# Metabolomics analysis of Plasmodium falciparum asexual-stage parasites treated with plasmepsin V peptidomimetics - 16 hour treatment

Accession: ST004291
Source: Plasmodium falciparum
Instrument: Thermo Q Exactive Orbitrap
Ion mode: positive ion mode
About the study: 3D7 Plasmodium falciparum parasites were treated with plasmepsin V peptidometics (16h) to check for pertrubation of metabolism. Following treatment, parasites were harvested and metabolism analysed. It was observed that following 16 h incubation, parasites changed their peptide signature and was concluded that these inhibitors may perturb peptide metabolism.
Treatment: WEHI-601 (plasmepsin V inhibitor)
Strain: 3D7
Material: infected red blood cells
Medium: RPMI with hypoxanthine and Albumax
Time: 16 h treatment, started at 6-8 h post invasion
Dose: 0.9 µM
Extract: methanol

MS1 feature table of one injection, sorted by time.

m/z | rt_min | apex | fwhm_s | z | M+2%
1147.727 | 0.13 | 4.6e4 | 13 | - | -
875.774 | 0.15 | 4.3e4 | 9 | - | -
393.863 | 0.18 | 6.4e4 | 12 | - | -
969.272 | 0.20 | 4.3e4 | 11 | - | -
581.837 | 0.21 | 4.2e4 | 10 | - | -
227.137 | 0.28 | 3.9e4 | 13 | - | -
444.873 | 0.34 | 4.1e4 | 4 | - | -
1147.729 | 0.36 | 4.8e4 | 15 | - | -
453.276 | 0.39 | 5.6e4 | 8 | - | -
340.327 | 0.39 | 4.6e4 | 22 | - | -
128.969 | 0.39 | 3.9e4 | 16 | - | -
1022.254 | 0.44 | 4.1e4 | 5 | - | -
864.783 | 0.45 | 5.5e4 | 33 | - | -
874.302 | 0.45 | 5.5e4 | 5 | - | -
340.178 | 0.49 | 4.2e4 | 7 | - | -
969.775 | 0.49 | 4.2e4 | 8 | - | -
177.054 | 0.49 | 3.8e4 | 6 | - | -
1011.764 | 0.49 | 3.7e4 | 12 | - | -
1189.722 | 0.50 | 6.2e4 | 20 | - | -
1262.709 | 0.50 | 5.3e4 | 20 | - | -
128.970 | 0.50 | 5.0e4 | 5 | - | -
340.203 | 0.50 | 4.0e4 | 9 | - | -
581.837 | 0.50 | 4.0e4 | 9 | - | -
707.808 | 0.50 | 3.7e4 | 6 | - | -
1137.737 | 0.52 | 4.3e4 | 16 | - | -
128.939 | 0.52 | 3.7e4 | 8 | - | -
128.962 | 0.53 | 5.1e4 | 15 | - | -
128.963 | 0.57 | 5.2e4 | 16 | - | -
1200.712 | 0.57 | 4.3e4 | 13 | - | -
622.356 | 0.60 | 3.8e4 | 11 | - | -
568.873 | 0.60 | 3.7e4 | 10 | - | -
128.943 | 0.63 | 5.3e4 | 29 | - | -
453.276 | 0.63 | 5.2e4 | 16 | - | -
159.117 | 0.63 | 3.8e4 | 8 | - | -
227.151 | 0.65 | 4.8e4 | 11 | - | -
1095.744 | 0.65 | 3.6e4 | 12 | - | -
352.754 | 0.66 | 3.6e4 | 11 | - | -
948.765 | 0.68 | 6.6e4 | 26 | - | -
124.087 | 0.68 | 3.8e4 | 13 | - | -
1011.267 | 0.69 | 4.4e4 | 10 | - | -
1125.746 | 0.69 | 4.4e4 | 14 | - | -
665.820 | 0.69 | 3.8e4 | 7 | - | -
227.199 | 0.73 | 4.4e4 | 7 | - | -
340.302 | 0.74 | 6.1e4 | 63 | - | -
348.773 | 0.74 | 4.4e4 | 8 | - | -
453.409 | 0.76 | 4.4e4 | 10 | - | -
1200.712 | 0.79 | 3.7e4 | 9 | - | -
927.782 | 0.81 | 4.2e4 | 8 | - | -
193.143 | 0.82 | 4.0e4 | 11 | - | -
227.151 | 0.84 | 4.2e4 | 11 | - | -
1158.717 | 0.85 | 4.5e4 | 12 | - | -
128.943 | 0.85 | 4.3e4 | 21 | - | -
706.338 | 0.85 | 4.1e4 | 13 | - | -
373.232 | 0.89 | 5.4e4 | 26 | - | -
1083.753 | 0.90 | 6.0e4 | 32 | - | -
700.625 | 0.92 | 3.8e4 | 16 | - | -
340.327 | 0.93 | 5.4e4 | 6 | - | -
128.969 | 0.93 | 4.8e4 | 4 | - | -
199.169 | 0.93 | 4.6e4 | 21 | - | -
495.882 | 0.95 | 3.6e4 | 9 | - | -
464.834 | 1.00 | 5.3e4 | 9 | - | -
801.311 | 1.00 | 4.4e4 | 11 | - | -
675.337 | 1.01 | 4.1e4 | 12 | - | -
612.835 | 1.03 | 5.6e4 | 45 | - | -
158.154 | 1.05 | 4.0e4 | 25 | - | -
539.847 | 1.06 | 4.0e4 | 10 | - | -
128.970 | 1.08 | 4.4e4 | 11 | - | -
352.753 | 1.08 | 4.2e4 | 11 | - | -
297.921 | 1.11 | 5.0e4 | 4 | - | -
528.854 | 1.11 | 3.8e4 | 15 | - | -
717.329 | 1.11 | 3.8e4 | 11 | - | -
435.854 | 1.11 | 3.7e4 | 9 | - | -
864.782 | 1.13 | 5.3e4 | 7 | - | -
340.190 | 1.13 | 4.1e4 | 8 | - | -
844.772 | 1.14 | 3.6e4 | 7 | - | -
1095.246 | 1.16 | 4.6e4 | 13 | - | -
453.277 | 1.17 | 5.3e4 | 36 | - | -
128.943 | 1.17 | 5.2e4 | 17 | - | -
227.152 | 1.17 | 5.0e4 | 11 | - | -
128.962 | 1.19 | 5.6e4 | 7 | - | -
875.773 | 1.19 | 3.7e4 | 14 | - | -
885.292 | 1.21 | 5.0e4 | 8 | - | -
780.800 | 1.21 | 4.0e4 | 15 | - | -
801.312 | 1.22 | 5.8e4 | 6 | - | -
128.963 | 1.25 | 4.7e4 | 30 | - | -
1125.745 | 1.27 | 5.1e4 | 15 | - | -
453.409 | 1.27 | 5.1e4 | 10 | - | -
1158.719 | 1.29 | 5.2e4 | 25 | - | -
760.790 | 1.29 | 4.9e4 | 5 | - | -
1147.728 | 1.30 | 4.7e4 | 11 | - | -
948.764 | 1.32 | 5.0e4 | 6 | - | -
759.319 | 1.32 | 4.6e4 | 10 | - | -
664.348 | 1.32 | 4.0e4 | 16 | - | -
1095.742 | 1.33 | 4.0e4 | 4 | - | -
195.065 | 1.35 | 4.4e4 | 16 | - | -
381.903 | 1.35 | 4.2e4 | 4 | - | -
1231.706 | 1.40 | 3.9e4 | 7 | - | -
1189.722 | 1.41 | 6.0e4 | 9 | - | -
864.782 | 1.41 | 5.3e4 | 14 | - | -
128.934 | 1.41 | 5.1e4 | 7 | - | -
413.289 | 1.41 | 4.2e4 | 9 | - | -
128.970 | 1.45 | 4.7e4 | 8 | - | -
782.773 | 1.48 | 4.2e4 | 21 | - | -
844.771 | 1.49 | 4.4e4 | 5 | - | -
948.765 | 1.51 | 5.1e4 | 12 | - | -
928.755 | 1.51 | 4.6e4 | 10 | - | -
227.151 | 1.51 | 4.5e4 | 24 | - | -
497.306 | 1.51 | 4.2e4 | 16 | - | -
128.943 | 1.54 | 5.4e4 | 27 | - | -
1032.751 | 1.54 | 5.2e4 | 26 | - | -
453.277 | 1.54 | 5.0e4 | 12 | - | -
748.328 | 1.54 | 4.5e4 | 16 | - | -
340.315 | 1.54 | 3.6e4 | 11 | - | -
696.817 | 1.56 | 5.7e4 | 24 | - | -
759.821 | 1.56 | 4.2e4 | 3 | - | -
675.338 | 1.56 | 3.6e4 | 7 | - | -
1189.722 | 1.57 | 7.3e4 | 11 | - | -
790.319 | 1.57 | 4.0e4 | 15 | - | -
499.827 | 1.59 | 4.1e4 | 6 | - | -
1074.736 | 1.62 | 6.5e4 | 21 | - | -
682.517 | 1.62 | 4.7e4 | 10 | - | -
506.873 | 1.64 | 5.0e4 | 11 | - | -
128.963 | 1.65 | 5.6e4 | 31 | - | -
633.347 | 1.67 | 4.0e4 | 6 | - | -
1262.708 | 1.68 | 3.8e4 | 28 | - | -
760.791 | 1.70 | 4.7e4 | 18 | - | -
340.192 | 1.70 | 4.1e4 | 12 | - | -
541.817 | 1.70 | 3.6e4 | 8 | - | -
927.284 | 1.72 | 5.1e4 | 11 | - | -
128.971 | 1.73 | 5.6e4 | 4 | - | -
128.938 | 1.73 | 4.6e4 | 4 | - | -
1053.256 | 1.73 | 4.5e4 | 9 | - | -
528.854 | 1.73 | 4.3e4 | 16 | - | -
227.218 | 1.73 | 4.0e4 | 11 | - | -
612.835 | 1.75 | 5.6e4 | 9 | - | -
466.843 | 1.75 | 5.3e4 | 20 | - | -
749.798 | 1.78 | 3.9e4 | 8 | - | -
1064.248 | 1.80 | 4.4e4 | 7 | - | -
196.133 | 1.83 | 4.2e4 | 7 | - | -
413.790 | 1.83 | 3.7e4 | 8 | - | -
1147.726 | 1.84 | 4.3e4 | 18 | - | -
759.820 | 1.84 | 4.2e4 | 6 | - | -
1011.266 | 1.86 | 5.7e4 | 21 | - | -
1000.274 | 1.86 | 3.8e4 | 18 | - | -
1200.713 | 1.88 | 4.0e4 | 6 | - | -
623.828 | 1.89 | 4.0e4 | 14 | - | -
340.302 | 1.91 | 6.1e4 | 114 | - | -
969.272 | 1.92 | 4.1e4 | 13 | - | -
675.839 | 1.92 | 4.0e4 | 14 | - | -
1242.698 | 1.92 | 3.9e4 | 6 | - | -
717.331 | 1.94 | 5.3e4 | 9 | - | -
169.949 | 1.94 | 4.1e4 | 14 | - | -
759.318 | 1.96 | 5.2e4 | 31 | - | -
342.245 | 1.96 | 3.6e4 | 11 | - | -
235.921 | 1.97 | 7.4e4 | 58 | - | -
665.818 | 1.97 | 4.7e4 | 9 | - | -
128.943 | 1.97 | 4.3e4 | 22 | - | -
319.903 | 1.97 | 4.0e4 | 10 | - | -
633.347 | 1.97 | 4.0e4 | 16 | - | -
212.033 | 1.99 | 4.1e4 | 8 | - | -
770.311 | 1.99 | 3.9e4 | 6 | - | -
1167.734 | 1.99 | 3.7e4 | 7 | - | -
413.289 | 2.00 | 5.4e4 | 10 | - | -
843.802 | 2.00 | 4.8e4 | 9 | - | -
844.773 | 2.04 | 4.0e4 | 21 | - | -
1116.732 | 2.07 | 4.6e4 | 21 | - | -
1032.752 | 2.07 | 4.3e4 | 9 | - | -
1063.747 | 2.08 | 6.8e4 | 21 | - | -
343.305 | 2.08 | 6.1e4 | 10 | - | -
352.754 | 2.10 | 4.9e4 | 15 | - | -
218.110 | 2.10 | 4.6e4 | 9 | - | -
885.293 | 2.12 | 4.7e4 | 10 | - | -
340.225 | 2.13 | 6.2e4 | 15 | - | -
251.164 | 2.13 | 6.0e4 | 9 | - | -
1083.754 | 2.13 | 5.0e4 | 4 | - | -
581.836 | 2.13 | 4.9e4 | 28 | - | -
317.172 | 2.13 | 4.9e4 | 4 | - | -
227.151 | 2.16 | 4.5e4 | 27 | - | -
874.303 | 2.16 | 4.4e4 | 9 | - | -
748.327 | 2.16 | 4.1e4 | 7 | - | -
158.154 | 2.16 | 3.8e4 | 25 | - | -
173.080 | 2.16 | 3.6e4 | 9 | - | -
128.968 | 2.18 | 5.0e4 | 5 | - | -
948.767 | 2.18 | 4.6e4 | 40 | - | -
464.834 | 2.18 | 4.5e4 | 5 | - | -
340.327 | 2.18 | 4.3e4 | 10 | - | -
118.086 | 2.20 | 5.4e4 | 19 | - | -
1242.700 | 2.21 | 4.9e4 | 6 | - | -
643.837 | 2.26 | 1.1e5 | 88 | - | -
453.276 | 2.29 | 5.0e4 | 32 | - | -
760.789 | 2.31 | 5.4e4 | 12 | - | -
706.339 | 2.31 | 5.2e4 | 22 | - | -
1200.713 | 2.32 | 5.3e4 | 12 | - | -
927.283 | 2.32 | 4.8e4 | 15 | - | -
833.783 | 2.32 | 4.2e4 | 12 | - | -
1105.739 | 2.34 | 6.3e4 | 15 | - | -
885.794 | 2.35 | 5.7e4 | 18 | - | -
1189.719 | 2.35 | 5.5e4 | 15 | - | -
236.922 | 2.35 | 4.2e4 | 9 | - | -
358.892 | 2.39 | 1.9e5 | 214 | - | -
1074.737 | 2.39 | 7.0e4 | 79 | - | -
1147.732 | 2.39 | 5.4e4 | 14 | - | -
128.969 | 2.39 | 4.9e4 | 11 | - | -
748.328 | 2.39 | 3.8e4 | 28 | - | -
749.801 | 2.39 | 3.8e4 | 6 | - | -
864.782 | 2.40 | 6.2e4 | 37 | - | -
780.802 | 2.40 | 5.2e4 | 18 | - | -
1116.727 | 2.40 | 5.0e4 | 6 | - | -
707.808 | 2.40 | 4.9e4 | 8 | - | -
128.945 | 2.40 | 4.5e4 | 7 | - | -
343.305 | 2.43 | 7.0e4 | 29 | - | -
506.873 | 2.43 | 5.8e4 | 24 | - | -
128.963 | 2.43 | 5.7e4 | 29 | - | -
227.199 | 2.43 | 4.5e4 | 9 | - | -
453.892 | 2.43 | 3.6e4 | 11 | - | -
128.937 | 2.45 | 5.6e4 | 12 | - | -
453.237 | 2.45 | 3.8e4 | 6 | - | -
1158.721 | 2.47 | 5.4e4 | 18 | - | -
1116.737 | 2.47 | 5.2e4 | 6 | - | -
665.818 | 2.47 | 4.9e4 | 7 | - | -
495.882 | 2.47 | 4.6e4 | 18 | - | -
1125.745 | 2.47 | 4.6e4 | 28 | - | -
1011.767 | 2.48 | 5.2e4 | 9 | - | -
612.834 | 2.48 | 5.0e4 | 6 | - | -
100.112 | 2.50 | 7.0e4 | 140 | - | -
1032.751 | 2.51 | 6.1e4 | 13 | - | -
340.190 | 2.53 | 4.5e4 | 12 | - | -
779.830 | 2.53 | 4.0e4 | 8 | - | -
196.105 | 2.53 | 3.9e4 | 9 | - | -
581.837 | 2.55 | 5.0e4 | 19 | - | -
1198.739 | 2.55 | 4.3e4 | 5 | - | -
268.104 | 2.56 | 7.0e4 | 64 | - | -
128.943 | 2.56 | 5.4e4 | 35 | - | -
227.138 | 2.56 | 3.6e4 | 11 | - | -
874.301 | 2.58 | 3.7e4 | 9 | 2 | -
1041.765 | 2.59 | 6.0e4 | 9 | - | -
250.188 | 2.59 | 5.4e4 | 171 | - | -
854.292 | 2.59 | 3.7e4 | 21 | - | -
832.311 | 2.61 | 4.6e4 | 8 | - | -
327.008 | 2.61 | 4.3e4 | 45 | - | -
227.151 | 2.61 | 4.1e4 | 16 | - | -
760.791 | 2.63 | 4.8e4 | 7 | - | -
948.769 | 2.63 | 4.8e4 | 8 | - | -
405.198 | 2.64 | 8.8e4 | 170 | - | -
393.863 | 2.64 | 8.3e4 | 18 | - | -
623.827 | 2.64 | 4.3e4 | 13 | - | -
275.913 | 2.64 | 4.2e4 | 33 | - | -
128.943 | 2.66 | 5.3e4 | 6 | - | -
811.801 | 2.69 | 9.7e4 | 76 | - | -
664.347 | 2.69 | 5.2e4 | 11 | - | -
723.473 | 2.69 | 4.5e4 | 7 | - | -
185.042 | 2.74 | 4.6e4 | 8 | - | -
340.179 | 2.74 | 3.6e4 | 10 | - | -
128.935 | 2.75 | 5.6e4 | 8 | - | -
1095.743 | 2.77 | 4.4e4 | 11 | - | -
128.965 | 2.78 | 5.9e4 | 15 | - | -
128.969 | 2.78 | 5.8e4 | 12 | - | -
340.326 | 2.78 | 4.3e4 | 13 | - | -
340.203 | 2.78 | 3.8e4 | 7 | - | -
1116.733 | 2.80 | 4.7e4 | 15 | - | -
1106.239 | 2.82 | 4.8e4 | 7 | - | -
760.790 | 2.83 | 5.4e4 | 42 | - | -
539.847 | 2.83 | 5.1e4 | 8 | - | -
297.921 | 2.85 | 5.2e4 | 58 | - | -
195.065 | 2.85 | 4.0e4 | 15 | - | -
317.172 | 2.86 | 4.0e4 | 46 | - | -
343.305 | 2.88 | 5.4e4 | 6 | - | -
452.359 | 2.91 | 5.0e4 | 10 | - | -
928.755 | 2.91 | 4.7e4 | 28 | - | -
1063.748 | 2.94 | 6.4e4 | 23 | - | -
717.328 | 2.94 | 4.5e4 | 5 | - | -
1158.721 | 2.96 | 4.9e4 | 21 | - | -
614.809 | 2.98 | 7.8e4 | 100 | - | -
782.771 | 2.98 | 5.6e4 | 9 | - | -
969.776 | 2.98 | 4.2e4 | 14 | - | -
675.338 | 2.98 | 4.2e4 | 8 | - | -
1053.257 | 2.98 | 3.7e4 | 20 | - | -
506.874 | 2.99 | 6.6e4 | 7 | - | -
177.091 | 2.99 | 5.3e4 | 95 | - | -
319.903 | 2.99 | 5.2e4 | 19 | - | -
132.965 | 2.99 | 5.0e4 | 8 | - | -
749.799 | 2.99 | 3.7e4 | 24 | - | -
128.971 | 3.01 | 5.0e4 | 11 | - | -
499.828 | 3.01 | 4.6e4 | 13 | - | -
1012.740 | 3.01 | 4.3e4 | 10 | - | -
475.873 | 3.01 | 4.3e4 | 20 | - | -
720.773 | 3.01 | 4.2e4 | 21 | - | -
1137.739 | 3.01 | 3.8e4 | 15 | - | -
128.963 | 3.02 | 6.1e4 | 36 | - | -
497.856 | 3.02 | 3.8e4 | 10 | - | -
592.830 | 3.04 | 9.2e4 | 53 | - | -
413.288 | 3.04 | 4.7e4 | 32 | - | -
398.884 | 3.06 | 7.6e4 | 116 | - | -
885.292 | 3.06 | 4.5e4 | 33 | - | -
1032.753 | 3.06 | 4.5e4 | 21 | - | -
1178.729 | 3.07 | 6.7e4 | 43 | - | -
592.799 | 3.07 | 6.5e4 | 55 | - | -
706.339 | 3.07 | 4.6e4 | 9 | - | -
393.864 | 3.09 | 6.4e4 | 12 | - | -
864.784 | 3.09 | 5.1e4 | 33 | - | -
128.943 | 3.10 | 6.1e4 | 45 | - | -
227.151 | 3.10 | 5.1e4 | 7 | - | -
832.310 | 3.10 | 4.6e4 | 7 | - | -
636.792 | 3.12 | 6.7e4 | 21 | - | -
453.277 | 3.12 | 6.0e4 | 53 | - | -
682.517 | 3.12 | 6.0e4 | 9 | - | -
612.835 | 3.12 | 5.9e4 | 21 | - | -
1189.720 | 3.12 | 5.1e4 | 21 | - | -
193.143 | 3.12 | 4.0e4 | 11 | - | -
340.315 | 3.12 | 4.0e4 | 11 | - | -
658.773 | 3.14 | 1.2e5 | 209 | - | -
381.903 | 3.14 | 5.3e4 | 36 | - | -
843.301 | 3.15 | 5.1e4 | 23 | - | -
341.885 | 3.15 | 4.5e4 | 12 | - | -
916.293 | 3.15 | 4.2e4 | 17 | - | -
186.123 | 3.15 | 3.7e4 | 14 | - | -
381.878 | 3.15 | 3.7e4 | 4 | - | -
362.742 | 3.17 | 1.2e5 | 41 | - | -
464.333 | 3.18 | 8.4e4 | 47 | 2 | -
251.164 | 3.18 | 6.9e4 | 24 | - | -
633.850 | 3.18 | 5.4e4 | 26 | - | -
1032.746 | 3.18 | 5.3e4 | 7 | - | -
256.059 | 3.18 | 5.2e4 | 11 | - | -
528.853 | 3.18 | 5.0e4 | 20 | - | -
874.301 | 3.18 | 4.6e4 | 5 | 2 | -
329.005 | 3.18 | 4.4e4 | 7 | - | -
239.127 | 3.18 | 4.1e4 | 6 | - | -
173.080 | 3.18 | 4.0e4 | 6 | - | -
537.874 | 3.20 | 8.5e4 | 60 | - | -
1147.728 | 3.20 | 5.2e4 | 32 | - | -
1242.699 | 3.20 | 4.7e4 | 6 | - | -
549.868 | 3.20 | 4.4e4 | 14 | - | -
927.284 | 3.20 | 4.3e4 | 29 | - | -
506.873 | 3.22 | 6.7e4 | 7 | - | -
885.794 | 3.22 | 5.8e4 | 20 | - | -
128.945 | 3.22 | 4.3e4 | 8 | - | -
435.854 | 3.23 | 4.5e4 | 5 | - | -
717.329 | 3.23 | 4.3e4 | 28 | - | -
121.072 | 3.23 | 4.2e4 | 7 | - | -
696.817 | 3.25 | 6.2e4 | 12 | - | -
517.865 | 3.25 | 4.2e4 | 14 | - | -
759.320 | 3.25 | 3.8e4 | 12 | - | -
486.836 | 3.26 | 1.5e5 | 198 | - | -
466.843 | 3.26 | 6.3e4 | 26 | - | -
723.473 | 3.26 | 4.1e4 | 15 | - | -
622.356 | 3.26 | 3.8e4 | 10 | - | -
927.784 | 3.26 | 3.6e4 | 11 | - | -
159.117 | 3.28 | 4.7e4 | 5 | - | -
782.774 | 3.28 | 4.3e4 | 18 | - | -
196.133 | 3.28 | 3.8e4 | 10 | - | -
801.310 | 3.31 | 5.6e4 | 25 | - | -
665.818 | 3.31 | 4.8e4 | 7 | - | -
373.232 | 3.33 | 6.3e4 | 15 | - | -
227.151 | 3.33 | 4.4e4 | 14 | - | -
169.949 | 3.34 | 4.7e4 | 11 | - | -
1200.711 | 3.34 | 3.9e4 | 9 | - | -
695.849 | 3.34 | 3.9e4 | 19 | - | -
250.160 | 3.34 | 3.7e4 | 29 | - | -
948.768 | 3.36 | 5.1e4 | 9 | - | -
844.772 | 3.36 | 4.6e4 | 6 | - | -
128.964 | 3.37 | 5.4e4 | 17 | - | -
239.089 | 3.37 | 5.2e4 | 25 | - | -
1262.709 | 3.37 | 4.0e4 | 15 | - | -
118.086 | 3.39 | 5.7e4 | 70 | - | -
128.971 | 3.39 | 5.4e4 | 9 | - | -
1011.267 | 3.39 | 5.0e4 | 8 | - | -
185.042 | 3.39 | 4.8e4 | 13 | - | -
128.938 | 3.39 | 4.5e4 | 11 | - | -
340.191 | 3.39 | 3.9e4 | 6 | - | -
340.338 | 3.39 | 3.6e4 | 6 | - | -
236.922 | 3.41 | 4.9e4 | 8 | - | -
1095.248 | 3.41 | 4.4e4 | 6 | - | -
128.943 | 3.45 | 6.0e4 | 7 | - | -
226.180 | 3.49 | 3.8e4 | 10 | - | -
272.233 | 3.52 | 4.5e4 | 7 | - | -
93.172 | 3.52 | 4.4e4 | 5 | - | -
843.506 | 3.53 | 4.9e4 | 11 | - | -
95.166 | 3.53 | 4.3e4 | 7 | - | -
817.497 | 3.55 | 8.7e4 | 8 | - | -
960.454 | 3.55 | 4.5e4 | 8 | - | -
821.523 | 3.56 | 1.6e5 | 9 | 1 | -
383.217 | 3.56 | 8.9e4 | 16 | - | -
1046.450 | 3.56 | 8.4e4 | 9 | - | -
848.538 | 3.56 | 7.8e4 | 9 | - | -
791.482 | 3.56 | 7.2e4 | 9 | 1 | -
93.060 | 3.56 | 6.6e4 | 5 | - | -
1052.778 | 3.56 | 6.0e4 | 6 | - | -
664.435 | 3.56 | 5.7e4 | 8 | - | -
879.491 | 3.58 | 4.0e5 | 13 | - | -
903.491 | 3.58 | 2.1e5 | 10 | - | -
902.486 | 3.58 | 2.0e5 | 11 | - | -
819.512 | 3.58 | 1.9e5 | 10 | 1 | -
213.098 | 3.58 | 1.5e5 | 17 | - | -
624.500 | 3.58 | 1.3e5 | 6 | - | -
984.450 | 3.58 | 1.1e5 | 10 | - | -
988.481 | 3.58 | 9.3e4 | 9 | 1 | -
1056.816 | 3.58 | 9.0e4 | 6 | - | -
715.508 | 3.58 | 8.8e4 | 10 | - | -
987.473 | 3.58 | 7.4e4 | 7 | - | -
1032.812 | 3.58 | 7.0e4 | 6 | - | -
